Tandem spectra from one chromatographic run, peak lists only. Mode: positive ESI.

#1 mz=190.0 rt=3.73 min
mzs = [55.9, 72.9, 72.9];
intensities = [88, 100, 67];

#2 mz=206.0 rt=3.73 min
mzs = [107.0];
intensities = [100];

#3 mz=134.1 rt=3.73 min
mzs = [57.9, 70.9, 74.9, 77.0];
intensities = [100, 7, 100, 7];

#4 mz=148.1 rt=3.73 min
mzs = [55.9, 61.9, 69.7, 75.0, 89.9, 120.0];
intensities = [20, 21, 88, 46, 100, 58];

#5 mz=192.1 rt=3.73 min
mzs = [55.9, 56.9, 72.9, 77.0, 91.0, 105.0, 145.9, 192.0];
intensities = [82, 47, 100, 27, 15, 48, 19, 65];

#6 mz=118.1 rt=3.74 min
mzs = [55.9, 56.0, 56.9, 58.0, 59.0, 59.9, 71.9, 72.0, 72.9, 76.9];
intensities = [54, 7, 3, 100, 8, 28, 12, 7, 57, 28];

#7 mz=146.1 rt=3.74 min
mzs = [55.0, 55.9, 55.9, 56.9, 59.9, 60.9, 71.9, 72.0, 72.9, 91.0, 100.9, 100.9];
intensities = [31, 28, 77, 32, 62, 29, 79, 16, 100, 9, 28, 9];

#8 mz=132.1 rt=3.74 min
mzs = [55.9, 57.0, 71.9, 72.9, 73.9, 86.1, 89.9, 90.9, 90.9];
intensities = [83, 14, 20, 100, 83, 17, 23, 23, 14];

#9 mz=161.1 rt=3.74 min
mzs = [55.9, 55.9, 57.9, 72.9, 74.9, 83.9, 84.9, 98.9, 98.9, 115.9, 119.9];
intensities = [22, 10, 24, 5, 100, 24, 18, 19, 6, 14, 14];

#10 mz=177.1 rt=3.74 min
mzs = [55.9, 56.9, 71.9, 72.9, 89.9, 93.0, 96.9, 116.9, 117.9, 117.9, 124.9, 158.9];
intensities = [70, 16, 28, 100, 14, 3, 36, 3, 22, 3, 5, 24];

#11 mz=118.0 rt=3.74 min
mzs = [55.9, 56.9, 57.9, 58.0, 59.0, 59.9, 65.0, 71.9, 72.9, 76.9, 89.9, 118.0];
intensities = [70, 6, 43, 100, 30, 65, 13, 31, 96, 43, 33, 51];

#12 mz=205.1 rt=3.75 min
mzs = [55.9, 56.9, 72.9, 89.0, 118.0, 146.0];
intensities = [100, 24, 69, 10, 46, 39];

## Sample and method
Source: Homo sapiens
Mass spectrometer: ABI Sciex 5600 TripleTOF
Time: 4 weeks on diet
Treatment: standardized isocaloric diet
Method: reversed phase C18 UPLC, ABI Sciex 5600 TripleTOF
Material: serum
Sample: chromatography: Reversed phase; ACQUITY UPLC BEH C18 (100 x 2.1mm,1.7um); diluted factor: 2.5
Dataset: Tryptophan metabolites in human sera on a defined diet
